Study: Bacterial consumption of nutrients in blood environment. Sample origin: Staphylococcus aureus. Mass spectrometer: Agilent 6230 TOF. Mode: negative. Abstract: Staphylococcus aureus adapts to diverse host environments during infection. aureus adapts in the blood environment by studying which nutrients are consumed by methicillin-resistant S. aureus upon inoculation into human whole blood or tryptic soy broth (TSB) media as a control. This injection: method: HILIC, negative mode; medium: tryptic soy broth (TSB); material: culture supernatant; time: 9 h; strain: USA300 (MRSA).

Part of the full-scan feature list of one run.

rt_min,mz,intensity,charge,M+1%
5.63,685.414,7.2e3,-,-
5.63,295.087,6.8e3,-,-
5.63,363.075,6.6e3,-,-
5.63,515.178,6.4e3,-,-
5.65,311.135,1.9e4,-,-
5.65,889.376,9.1e3,-,-
5.65,220.071,9.0e3,-,-
5.65,957.364,8.5e3,-,-
5.65,719.406,8.4e3,-,-
5.65,787.395,7.7e3,-,-
5.65,1189.856,7.6e3,-,-
5.65,447.190,7.0e3,-,-
5.65,821.859,5.7e3,-,-
5.66,180.054,6.2e3,-,-
5.66,111.863,5.2e3,-,-
5.68,258.145,1.9e4,1,16
5.68,201.980,1.9e4,-,-
5.68,238.086,1.1e4,-,-
5.68,394.120,1.0e4,-,-
5.68,251.102,5.8e3,-,-
5.70,326.132,1.5e4,1,19
5.70,685.866,7.8e3,-,-
5.70,461.152,7.6e3,-,-
5.71,889.827,7.6e3,-,-
5.73,1059.798,6.9e3,1,51
5.73,462.115,5.7e3,-,-
5.76,1025.803,8.7e3,-,-
5.76,719.860,7.9e3,-,-
5.76,957.816,7.7e3,-,-
5.76,923.825,7.2e3,1,54
5.78,753.853,8.3e3,-,-
5.78,1127.786,6.5e3,1,58
5.78,1195.776,6.1e3,-,-
5.80,218.934,1.6e4,-,-
5.80,855.833,7.7e3,-,-
5.80,787.848,7.7e3,1,53
5.80,1093.793,5.9e3,-,-
5.81,216.933,1.8e4,-,-
5.81,657.385,6.4e3,-,-
5.81,617.877,6.4e3,-,-
5.83,991.815,7.6e3,-,-
5.85,821.840,7.2e3,-,-
5.86,84.009,1.1e4,-,-
5.91,349.028,9.4e3,-,-
5.91,688.960,6.1e3,-,-
5.91,484.999,5.7e3,-,-
5.93,213.048,3.6e4,1,10
5.93,145.061,3.6e4,-,-
5.93,281.036,2.2e4,-,-
5.93,417.011,6.4e3,-,-
5.95,154.974,6.7e3,-,-
5.96,287.086,8.5e3,-,-
5.98,219.097,2.2e4,-,-
5.98,355.074,6.6e3,-,-
5.98,984.351,5.7e3,-,-
6.00,325.063,7.9e3,-,-
6.00,270.144,6.5e3,-,-
6.01,175.071,7.3e3,-,-
6.01,950.358,5.8e3,-,-
6.03,189.087,2.8e4,-,-
6.03,257.075,1.2e4,-,-
6.03,882.369,6.9e3,-,-
6.03,563.951,6.5e3,-,-
6.03,1175.834,5.9e3,-,-
6.05,503.171,1.8e4,1,29
6.05,780.387,6.2e3,-,-
6.06,551.318,8.9e3,-,-
6.06,848.375,7.9e3,-,-
6.06,571.160,6.0e3,-,-
6.06,580.259,5.8e3,-,-
6.08,295.140,3.5e4,1,23
6.08,1138.439,9.7e3,1,57
6.08,903.889,9.0e3,1,25
6.08,971.876,8.5e3,-,-
6.08,916.362,6.4e3,-,-
6.08,495.964,5.9e3,-,-
6.08,712.400,5.7e3,-,-
6.10,435.187,1.4e4,-,-
6.10,699.926,1.2e4,-,-
6.10,359.989,1.0e4,-,-
6.10,427.977,6.9e3,-,-
6.10,267.068,6.9e3,-,-
6.10,1107.852,6.1e3,-,-
6.11,118.050,5.9e3,-,-
6.13,292.001,1.6e4,-,-
6.13,631.939,7.8e3,-,-
6.13,1018.345,5.8e3,-,-
6.13,809.368,5.3e3,-,-
6.15,199.069,3.3e4,-,-
6.15,88.040,3.3e4,-,-
6.15,581.525,2.1e4,-,-
6.15,767.914,1.2e4,-,-
6.15,835.901,1.0e4,-,-
6.15,1039.863,7.6e3,-,-
6.15,814.382,7.0e3,-,-
6.15,746.393,6.9e3,-,-
6.15,182.980,6.6e3,-,-
6.16,157.022,9.2e3,-,-
6.16,225.016,7.6e3,-,-
6.16,186.037,5.8e3,-,-
